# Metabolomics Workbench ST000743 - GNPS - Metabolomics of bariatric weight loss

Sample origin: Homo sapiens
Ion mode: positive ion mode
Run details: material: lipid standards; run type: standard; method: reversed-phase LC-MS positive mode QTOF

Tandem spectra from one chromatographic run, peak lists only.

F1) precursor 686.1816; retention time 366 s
149.0230 9
167.0336 2
205.0883 2
207.0320 3
223.0634 9
225.0452 1
266.9991 4
279.1598 8
281.0509 18
297.0839 9
341.0201 4
355.0709 47
371.1015 31
373.0830 4
391.2853 23
429.0879 12
445.1171 1
447.1009 2
669.1528 3
684.0079 1
686.1848 100

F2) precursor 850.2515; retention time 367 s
207.0312 1
221.0837 2
223.0631 4
266.9992 4
281.0514 11
297.0822 5
341.0186 11
355.0710 45
371.1023 39
389.1126 1
415.0367 2
429.0897 19
445.1214 24
463.1298 1
503.1080 8
519.1385 5
577.1279 4
593.1610 1
799.1860 1
815.2172 22
850.2540 100

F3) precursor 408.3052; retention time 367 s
71.0862 3
113.1317 3
149.0232 100
167.0331 17
261.1470 5
264.2711 3
279.1582 11
369.2719 3
378.2727 7
391.2865 72
408.3029 5

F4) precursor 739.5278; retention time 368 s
556.5072 53
680.5003 100
737.2201 3

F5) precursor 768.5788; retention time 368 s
88.1129 6
556.5073 4
579.5219 1
579.5460 1
680.4955 9
739.5712 39
768.5748 100

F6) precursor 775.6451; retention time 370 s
184.0731 21
717.5915 100
775.6451 17

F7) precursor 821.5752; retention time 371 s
556.5074 8
680.5018 22
739.5711 100
821.5747 88

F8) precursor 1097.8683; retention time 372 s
556.5059 4
680.4985 14
739.5740 100
740.5799 5
1097.8669 79

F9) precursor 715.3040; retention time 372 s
59.0613 37
437.1890 100

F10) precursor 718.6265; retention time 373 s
124.9998 5
184.0731 100
185.0760 42
700.5861 14
716.3015 7

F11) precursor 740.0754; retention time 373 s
556.5065 66
557.5095 25
680.5001 100
681.4990 54
740.0783 21

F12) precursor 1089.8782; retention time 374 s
540.5656 2
556.5178 8
557.5243 2
664.5197 4
680.4861 7
680.5075 7
722.5980 2
723.5961 32
739.5754 80
740.5671 6
740.5909 2
1089.8733 100

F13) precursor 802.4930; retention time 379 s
223.9717 2
445.2000 11
532.2333 13
579.5427 1
715.4611 32
717.5945 3
742.5551 1
749.4465 1
767.4941 1
785.6070 1
802.4987 100

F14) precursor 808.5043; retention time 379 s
184.0736 25
451.2202 2
721.4727 26
748.6019 1
808.5140 100

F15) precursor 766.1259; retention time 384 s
579.5385 18
580.5364 100
581.5422 62

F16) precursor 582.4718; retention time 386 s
59.0627 2
165.0908 7
189.0937 3
191.1079 17
193.0881 3
211.0984 6
217.0841 2
233.1589 2
235.1005 12
253.1070 32
254.2726 2
271.1202 6
295.1490 3
301.1400 5
302.1505 9
303.1492 6
304.1522 5
461.4119 3
487.3830 3
491.3802 3
505.3818 4
505.4025 4
523.4003 44
547.4427 8
564.3853 4
565.4522 42
565.5115 3
582.4752 100

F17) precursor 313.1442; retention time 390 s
59.0611 2
65.0377 3
91.0546 81
95.0874 4
121.0264 2
149.0224 100
205.0832 38
253.2184 3
255.1582 3
257.2547 2
313.1454 48

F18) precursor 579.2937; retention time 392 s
301.1408 100
579.2944 21

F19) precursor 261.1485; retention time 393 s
59.0611 5
98.9781 99
139.9993 49
141.0007 33
158.9943 17
160.0072 26
226.1505 10
261.1455 100

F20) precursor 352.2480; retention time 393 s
59.0652 4
74.0976 100
86.0944 5
279.1231 4
279.1561 2
352.2515 49

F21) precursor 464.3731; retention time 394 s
74.0976 52
88.1099 3
102.1301 2
133.0700 2
417.3057 1
429.0806 2
464.3720 100

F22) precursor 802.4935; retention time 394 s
445.2046 14
532.2327 23
715.4601 56
715.5057 2
749.4716 1
802.4934 100

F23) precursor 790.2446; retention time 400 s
207.9977 6
237.0800 10
266.9964 4
281.0491 22
297.0847 6
341.0075 11
341.0365 4
355.0637 14
355.0849 5
371.1031 29
429.0925 26
445.1199 16
478.1923 5
503.1046 19
519.1359 7
615.3206 5
626.3924 5
686.0523 6
697.3219 13
728.0285 7
728.2303 6
729.9225 7
730.1482 6
730.4183 7
730.4446 32
741.2063 10
772.4644 9
790.2433 100

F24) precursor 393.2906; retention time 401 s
71.0870 4
72.0913 2
113.1334 3
114.1369 4
121.0293 2
122.0357 2
149.0230 81
150.0270 71
151.0276 40
167.0336 9
168.0376 10
169.0393 6
279.1680 2
280.1536 3
280.1653 6
281.1664 10
393.2946 100

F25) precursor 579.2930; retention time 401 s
301.1409 100
579.2950 20

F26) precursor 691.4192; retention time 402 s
301.1415 29
413.2668 100
691.4216 36

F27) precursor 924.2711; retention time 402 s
207.0312 1
221.0839 1
223.0631 2
266.9994 3
281.0510 7
297.0831 3
341.0189 9
355.0709 29
371.1026 33
415.0385 1
429.0900 26
445.1211 22
463.1307 1
503.1084 4
519.1393 5
577.1281 1
593.1592 1
651.1489 2
667.1791 1
873.1968 1
889.2375 20
921.3274 1
924.2727 100

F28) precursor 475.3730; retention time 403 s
149.0226 98
155.1779 2
289.1725 2
303.1967 24
393.2966 2
475.3778 100

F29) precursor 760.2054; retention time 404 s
184.0729 3
223.0633 5
267.0012 4
281.0529 7
297.0819 3
341.0195 3
355.0718 31
371.1018 43
373.0768 1
429.0872 8
445.1220 5
447.1004 1
760.2018 100

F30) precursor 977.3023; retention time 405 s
59.0640 1
71.0615 3
71.0648 1
71.0717 1
413.2596 3
699.4884 7
699.5079 8
813.4472 2
857.3814 4
892.4733 1
917.1820 1
917.2889 4
917.3497 5
917.3936 4
917.4268 14
917.4727 4
917.4980 9
968.2988 3
977.3074 100

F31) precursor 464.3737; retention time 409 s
71.0878 3
74.0977 73
215.1341 3
223.0674 4
339.3576 4
343.0173 6
382.3893 6
417.3241 8
429.2571 5
431.0779 5
447.1042 5
447.1235 3
464.3735 100

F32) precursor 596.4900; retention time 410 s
59.0630 21
191.1095 13
207.0953 11
207.1351 7
211.0936 5
225.1190 9
253.1074 4
253.1187 6
291.1605 11
309.1694 24
309.1823 4
477.3938 3
523.3971 6
523.4138 9
533.4630 9
561.4334 12
561.4619 6
579.3591 6
579.4547 38
579.4799 12
596.4914 100

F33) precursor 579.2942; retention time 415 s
253.2538 2
301.1407 100
579.2939 23

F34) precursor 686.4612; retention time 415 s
113.1311 2
149.0224 27
167.0329 7
205.0852 7
261.1456 4
279.1590 31
391.2848 100
408.3068 3
523.4665 3
686.4621 15

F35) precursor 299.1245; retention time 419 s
59.0639 4
96.9477 10
130.9364 58
130.9493 8
149.0284 5
149.1413 7
151.0260 4
153.0112 12
187.0030 100
243.0662 68
282.1639 18
299.1243 63

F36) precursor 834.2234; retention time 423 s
223.0614 2
281.0534 5
297.0935 2
341.0177 6
355.0645 13
355.0775 6
371.1008 26
429.0827 4
429.1171 4
445.1076 2
445.1175 5
445.1297 4
503.1180 4
519.1275 3
574.5185 2
574.5303 1
730.4497 2
738.4420 2
772.1125 4
774.3936 6
774.4260 4
774.4439 3
774.5086 3
775.5500 2
798.4651 4
804.0984 2
804.6148 2
834.2292 100

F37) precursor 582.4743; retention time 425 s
137.0995 2
165.0913 31
183.0485 2
193.0857 16
211.0951 20
282.2800 3
301.1352 2
302.1536 5
303.1499 11
304.1349 2
304.1476 4
311.2667 5
435.3950 2
452.3647 3
453.3495 6
463.3772 52
529.4755 3
537.5306 16
537.5543 5
547.4638 17
547.4957 5
564.5396 6
565.4556 4
565.4736 4
565.4957 3
574.5112 13
574.5343 5
582.4774 100

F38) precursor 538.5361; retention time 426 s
254.2678 1
264.2723 2
265.2668 3
266.2655 2
266.2820 2
267.2852 2
268.2916 1
281.2954 4
281.3120 1
282.2805 23
283.2820 16
285.2998 1
299.3045 8
300.2968 2
300.3141 3
508.5110 1
518.5234 1
521.1419 2
521.5392 2
538.5426 100

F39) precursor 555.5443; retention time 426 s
253.2725 2
264.2685 12
265.2712 30
266.2752 21
267.2793 7
283.2830 3
284.2852 3
519.5248 11
535.5285 8
537.5354 100
555.5425 28

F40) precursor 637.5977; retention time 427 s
59.0667 4
86.0731 41
86.1025 1
264.2692 2
265.2716 1
518.5105 3
534.5291 8
536.5170 12
536.5482 10
537.5263 5
578.5105 3
619.5765 2
619.6046 2
637.6035 100

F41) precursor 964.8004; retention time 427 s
413.2673 19
574.5178 100
964.7973 59

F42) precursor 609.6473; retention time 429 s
59.0640 45
88.1151 35
264.2753 100
309.2484 52
534.5142 17

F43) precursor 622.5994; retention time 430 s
59.0649 2
71.0619 36
86.0742 1
344.1215 2
527.2152 4
536.5302 16
605.5120 2
622.5917 100

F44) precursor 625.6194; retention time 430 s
73.0781 2
74.0986 15
252.2737 2
264.2696 18
282.2874 3
516.5155 5
534.5237 50
552.5298 23
552.5569 3
625.6235 100

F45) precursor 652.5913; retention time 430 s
101.0705 3
101.1071 10
264.2684 18
265.2700 12
282.2755 6
283.2775 6
334.2489 6
335.2575 3
517.5105 2
534.5224 29
534.5477 6
535.5303 100
552.5222 6
552.5548 4
553.5367 37
652.5901 4

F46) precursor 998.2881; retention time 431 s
207.0340 1
221.0854 1
223.0644 2
266.9990 2
281.0526 7
295.1045 1
297.0845 2
341.0190 7
355.0718 21
371.1031 27
415.0387 1
429.0912 19
445.1225 19
503.1093 11
519.1402 4
577.1248 1
593.1614 1
651.1463 1
725.1655 1
741.1964 1
947.2214 1
963.2559 18
995.1103 1
998.2930 100

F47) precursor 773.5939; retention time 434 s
184.0736 14
579.5286 4
601.5158 7
725.5085 12
762.6042 100
763.6183 4
773.5917 20

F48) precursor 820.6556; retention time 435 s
184.0733 10
762.6033 100
820.6576 21

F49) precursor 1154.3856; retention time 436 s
184.0757 5
743.5392 4
762.5781 13
762.6118 60
763.6068 5
784.5771 100
785.5790 12
786.5698 5
1154.3958 27

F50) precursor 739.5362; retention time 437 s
445.2001 1
525.1744 1
543.1825 3
556.5180 1
568.2221 1
579.5342 30
580.5434 1
581.1906 1
586.2238 10
599.2038 2
629.2661 2
680.4840 1
680.5085 1
715.4507 1
739.5314 100

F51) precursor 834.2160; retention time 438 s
207.0314 1
223.0633 2
266.9992 2
281.0522 5
297.0837 2
341.0188 5
355.0717 20
371.1018 24
429.0904 9
445.1219 12
447.1029 2
503.1088 1
580.5450 1
731.4402 1
774.4813 2
834.2207 100
